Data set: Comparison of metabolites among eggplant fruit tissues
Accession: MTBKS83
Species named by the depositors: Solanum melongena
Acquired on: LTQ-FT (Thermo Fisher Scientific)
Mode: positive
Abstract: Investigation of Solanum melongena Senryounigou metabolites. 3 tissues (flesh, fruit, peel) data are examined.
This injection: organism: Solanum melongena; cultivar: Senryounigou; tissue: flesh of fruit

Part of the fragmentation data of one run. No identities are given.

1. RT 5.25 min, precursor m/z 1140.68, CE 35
1010.51:44 1053.68:51 1054.62:36 1081.70:1000 1082.69:534 1083.60:221 1084.71:61 1121.66:342 1122.66:196 1123.71:81

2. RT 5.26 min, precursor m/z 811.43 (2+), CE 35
666.17:161 680.13:566 681.15:127 722.64:185 723.60:59 736.63:1000 737.61:193 788.19:162 789.05:78 793.23:80 1065.63:97 1164.59:219 1165.64:119 1221.62:100

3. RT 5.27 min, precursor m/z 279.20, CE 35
115.06:59 116.14:61 133.07:1000 147.09:234 204.93:49

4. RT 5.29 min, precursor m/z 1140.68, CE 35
1010.64:74 1011.70:39 1053.58:39 1081.63:1000 1082.70:592 1083.70:246 1084.73:110 1111.67:42 1121.62:427 1122.69:215 1123.66:111

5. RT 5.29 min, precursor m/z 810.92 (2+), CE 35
666.08:257 680.03:684 681.09:139 722.49:121 723.15:94 727.67:67 736.65:1000 737.50:213 788.26:161 794.01:127 1065.60:85 1164.57:248 1165.61:130 1221.58:74

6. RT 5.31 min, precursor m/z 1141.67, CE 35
1010.57:40 1053.67:32 1081.65:1000 1082.61:627 1083.64:275 1084.64:68 1121.69:342 1122.76:237 1123.64:99

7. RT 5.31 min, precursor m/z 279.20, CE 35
115.11:39 116.01:37 133.11:1000 147.14:273 149.16:92 167.14:39 204.91:269 206.00:33 235.11:32 239.03:78 249.22:62 261.17:42

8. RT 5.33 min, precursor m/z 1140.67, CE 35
1010.57:70 1011.60:32 1053.67:40 1081.64:1000 1082.67:580 1083.70:219 1084.63:49 1121.68:376 1122.66:235 1123.65:96

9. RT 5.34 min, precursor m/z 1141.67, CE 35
1010.52:39 1081.60:1000 1082.68:616 1083.70:258 1084.66:82 1121.64:334 1122.62:259 1123.62:100

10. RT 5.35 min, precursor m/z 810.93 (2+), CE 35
665.80:86 666.48:95 678.72:78 680.12:412 680.93:81 722.64:164 727.47:72 736.64:1000 737.54:257 788.15:147 1065.73:91 1164.58:130 1165.61:151 1221.61:74

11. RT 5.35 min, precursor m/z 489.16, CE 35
212.98:34 214.89:34 293.09:143 332.95:72 348.89:74 350.93:713 351.92:144 352.89:838 354.97:51 386.84:53 391.13:1000 392.26:79 403.83:59 406.00:104

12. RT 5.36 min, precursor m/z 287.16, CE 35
122.95:140 147.25:88 148.07:68 174.98:329 185.56:146 186.31:87 187.11:137 188.18:185 189.22:78 199.46:82 212.94:1000 224.98:192 244.95:69 271.06:80

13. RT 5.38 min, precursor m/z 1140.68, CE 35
1010.52:41 1053.73:35 1081.63:1000 1082.70:548 1083.72:206 1084.67:58 1121.66:339 1122.67:209 1123.76:96 1124.82:39

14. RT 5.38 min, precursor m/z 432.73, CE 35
386.78:1000

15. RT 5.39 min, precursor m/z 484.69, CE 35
212.90:64 348.77:1000

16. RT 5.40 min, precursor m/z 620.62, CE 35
348.93:50 484.72:1000 522.63:43

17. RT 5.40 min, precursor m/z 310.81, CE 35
174.89:684 212.84:1000

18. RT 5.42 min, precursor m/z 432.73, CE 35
386.76:1000

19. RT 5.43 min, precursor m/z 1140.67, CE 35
1010.50:35 1053.62:40 1081.62:1000 1082.66:541 1083.64:246 1084.77:41 1111.78:42 1121.64:396 1122.74:259 1123.79:78

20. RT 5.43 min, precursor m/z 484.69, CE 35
212.87:72 232.09:60 348.95:1000 398.90:169 399.73:111 400.83:38

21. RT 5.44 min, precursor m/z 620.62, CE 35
388.67:133 450.44:132 456.93:62 466.73:157 473.84:126 474.67:199 484.82:1000 532.70:105 534.64:316 535.60:114 536.65:236 546.96:203 553.14:60 596.67:207

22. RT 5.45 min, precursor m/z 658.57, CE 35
232.09:80 489.02:77 489.83:230 491.27:75 492.01:129 522.87:100 529.48:58 573.02:514 573.80:1000 574.79:176 575.79:314 611.61:546 613.74:202 616.40:53

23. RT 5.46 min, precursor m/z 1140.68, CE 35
1010.61:42 1011.63:34 1053.79:68 1081.66:1000 1082.68:609 1083.68:212 1084.70:51 1121.73:405 1122.67:231 1123.65:94 1124.72:33

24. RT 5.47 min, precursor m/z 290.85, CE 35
123.00:30 206.88:1000

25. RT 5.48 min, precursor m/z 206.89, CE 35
122.91:1000

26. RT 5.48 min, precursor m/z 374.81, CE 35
290.81:1000 308.06:187

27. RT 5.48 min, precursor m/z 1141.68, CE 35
1010.50:47 1011.50:37 1053.55:51 1055.83:33 1081.65:1000 1082.68:676 1083.65:222 1084.62:84 1111.65:35 1121.64:427 1122.71:271 1123.69:97 1124.66:35

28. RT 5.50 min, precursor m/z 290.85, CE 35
206.89:1000

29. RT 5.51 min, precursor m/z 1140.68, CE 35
1010.57:58 1011.63:43 1053.73:84 1081.63:1000 1082.66:588 1083.67:247 1084.66:84 1111.63:31 1121.71:389 1122.68:271 1123.64:91

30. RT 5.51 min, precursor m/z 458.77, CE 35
206.89:174 290.84:1000 374.66:264

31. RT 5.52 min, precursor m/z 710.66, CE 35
290.77:102 374.66:40 458.55:311 542.48:1000 543.73:59 544.62:107 574.51:41 604.50:199 625.72:114 626.54:214 646.49:36 650.57:87

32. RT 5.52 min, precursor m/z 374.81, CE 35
290.80:1000 308.07:82 315.00:38

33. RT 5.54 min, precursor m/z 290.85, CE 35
206.92:1000

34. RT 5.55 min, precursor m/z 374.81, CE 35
290.84:1000 308.05:89 314.96:31

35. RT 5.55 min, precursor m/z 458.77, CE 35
206.92:155 290.80:1000 374.65:256

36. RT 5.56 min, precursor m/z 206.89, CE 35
122.92:1000

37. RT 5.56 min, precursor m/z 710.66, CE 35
290.77:128 458.66:269 502.60:30 542.55:1000 543.59:42 544.66:70 574.58:38 604.51:173 625.87:54 626.50:276 627.76:31 646.52:38 650.70:49

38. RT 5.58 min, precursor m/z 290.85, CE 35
206.89:1000

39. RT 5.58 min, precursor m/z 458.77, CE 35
206.91:152 290.76:1000 374.63:267

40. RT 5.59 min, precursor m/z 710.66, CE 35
290.87:94 374.74:36 458.60:260 542.53:1000 543.60:32 544.59:40 604.49:65 625.76:40 626.44:219 646.43:38

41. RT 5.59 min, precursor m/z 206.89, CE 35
122.93:1000

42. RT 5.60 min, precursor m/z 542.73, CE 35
290.83:167 374.60:73 458.57:1000 459.58:39

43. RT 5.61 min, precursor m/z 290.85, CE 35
206.87:1000

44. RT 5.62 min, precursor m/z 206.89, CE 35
122.93:1000

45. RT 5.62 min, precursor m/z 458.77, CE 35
206.87:154 290.77:1000 374.64:247

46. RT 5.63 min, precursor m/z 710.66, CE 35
290.92:106 374.63:31 458.56:273 542.47:1000 543.51:37 624.46:34 625.82:64 626.56:167 662.58:31

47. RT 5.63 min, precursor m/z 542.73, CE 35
290.81:176 374.55:74 458.55:1000 459.58:35

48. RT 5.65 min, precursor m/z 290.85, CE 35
123.05:32 206.85:1000

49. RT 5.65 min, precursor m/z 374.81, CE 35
290.76:1000 308.05:43

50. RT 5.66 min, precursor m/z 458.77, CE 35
206.87:164 290.82:1000 374.63:253

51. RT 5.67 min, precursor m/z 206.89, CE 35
122.88:1000

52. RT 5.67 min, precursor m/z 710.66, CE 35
290.93:94 374.50:47 458.48:321 534.75:37 542.47:1000 543.88:42 622.57:38 624.40:99 626.39:222 627.15:31 662.40:55 672.90:40 674.94:33

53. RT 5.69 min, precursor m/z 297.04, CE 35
251.09:1000

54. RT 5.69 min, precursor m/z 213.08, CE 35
195.03:156 196.03:1000 197.17:67

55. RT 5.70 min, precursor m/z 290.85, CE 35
122.99:31 206.94:1000 208.00:30 252.30:104 253.11:152 254.11:44

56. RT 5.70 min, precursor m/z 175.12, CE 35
60.04:394 70.02:58 112.13:56 114.17:43 116.18:432 130.08:316 131.17:31 140.14:148 157.15:593 158.15:1000 159.05:99

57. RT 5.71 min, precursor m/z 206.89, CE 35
122.94:1000 130.13:60 151.09:42

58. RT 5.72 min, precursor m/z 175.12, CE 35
60.02:417 70.10:68 112.07:49 116.17:433 130.05:312 140.07:149 141.16:49 157.14:576 158.13:1000 159.17:117

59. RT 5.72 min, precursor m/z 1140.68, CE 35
1010.56:46 1081.68:1000 1082.64:571 1083.69:208 1084.73:67 1121.67:326 1122.70:222 1123.68:88 1124.75:36

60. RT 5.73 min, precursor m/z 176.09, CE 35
59.98:354 70.03:49 112.06:49 116.10:383 130.06:257 140.10:180 141.08:76 157.17:490 158.13:1000 159.17:145

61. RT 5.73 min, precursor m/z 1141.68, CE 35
1010.42:36 1081.65:1000 1082.62:631 1083.62:252 1084.58:75 1112.73:32 1121.69:416 1122.68:234 1123.67:97

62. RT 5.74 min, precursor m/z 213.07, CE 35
195.10:200 196.12:1000 197.21:75

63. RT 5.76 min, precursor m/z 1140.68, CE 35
1010.73:57 1011.71:30 1053.72:41 1081.67:1000 1082.63:574 1083.67:239 1084.80:67 1121.70:413 1122.74:216 1123.74:109

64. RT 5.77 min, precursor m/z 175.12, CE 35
60.09:417 70.09:58 112.08:56 115.23:38 116.05:458 130.07:316 140.17:169 141.10:48 157.09:576 158.06:1000 159.02:133

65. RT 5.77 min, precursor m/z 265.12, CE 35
133.06:1000

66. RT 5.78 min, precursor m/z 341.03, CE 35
209.03:1000

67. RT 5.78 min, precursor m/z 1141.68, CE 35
1010.73:81 1053.72:31 1081.59:1000 1082.64:764 1083.70:261 1084.78:54 1111.78:31 1121.66:411 1122.73:192 1123.78:86 1124.78:44

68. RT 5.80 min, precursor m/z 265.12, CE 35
133.04:1000

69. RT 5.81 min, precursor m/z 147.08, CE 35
130.06:1000 131.06:49

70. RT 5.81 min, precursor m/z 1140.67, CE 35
1010.56:58 1053.58:33 1081.63:1000 1082.63:599 1083.64:292 1084.74:51 1111.62:61 1121.63:461 1122.69:297 1123.74:66

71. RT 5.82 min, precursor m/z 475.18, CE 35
133.00:308 133.98:333 175.14:350 216.17:855 324.89:293 337.79:710 342.56:489 343.23:850 355.23:681 378.33:1000 379.24:524 425.78:634 439.05:294 455.48:505

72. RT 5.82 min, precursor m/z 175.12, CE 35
59.99:387 70.18:55 112.11:56 114.13:33 116.09:456 130.12:328 140.09:219 141.08:49 157.08:582 158.07:1000 159.09:112

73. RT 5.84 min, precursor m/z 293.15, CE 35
130.04:54 147.05:1000

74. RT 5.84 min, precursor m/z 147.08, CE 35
130.00:1000 131.06:55

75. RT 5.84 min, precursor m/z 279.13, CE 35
147.05:1000 204.96:42 260.20:32

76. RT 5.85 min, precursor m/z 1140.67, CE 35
1011.66:47 1081.62:1000 1082.65:469 1083.72:239 1084.60:45 1121.67:404 1122.69:192 1123.60:81 1124.67:34

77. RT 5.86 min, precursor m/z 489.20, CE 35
147.15:1000 344.25:32

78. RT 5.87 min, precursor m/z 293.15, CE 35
130.07:42 147.07:1000

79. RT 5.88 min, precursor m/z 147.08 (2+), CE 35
130.00:1000 131.09:58

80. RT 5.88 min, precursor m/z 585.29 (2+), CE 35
293.10:461 438.61:1000

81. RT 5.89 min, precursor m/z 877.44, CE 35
744.89:1000

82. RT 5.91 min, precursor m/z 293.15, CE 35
130.06:41 147.16:1000

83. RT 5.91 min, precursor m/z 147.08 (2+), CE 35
130.00:1000 131.14:57

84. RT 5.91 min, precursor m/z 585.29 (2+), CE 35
184.24:1000 251.28:223 293.12:252 379.44:132 492.29:129 521.01:216 568.61:141

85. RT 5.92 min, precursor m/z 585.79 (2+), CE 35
184.14:126 292.99:1000 293.96:41 379.05:65 436.87:148 438.11:392 439.10:120

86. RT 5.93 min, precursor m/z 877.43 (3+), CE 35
783.78:1000

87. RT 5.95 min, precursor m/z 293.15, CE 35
130.03:46 147.06:1000

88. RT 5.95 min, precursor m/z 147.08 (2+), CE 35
130.05:1000 131.08:54

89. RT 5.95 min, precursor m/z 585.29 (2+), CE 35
185.21:779 292.43:967 404.74:884 416.77:310 469.29:567 487.48:1000 496.22:181 539.20:288 802.35:331

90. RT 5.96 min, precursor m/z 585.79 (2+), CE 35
258.24:131 292.81:1000 345.37:81 346.25:238 438.97:531 488.08:89 489.07:89 568.01:79

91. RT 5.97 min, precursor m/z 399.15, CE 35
136.08:38 250.16:1000 251.18:94 264.21:37 298.09:408 299.18:45
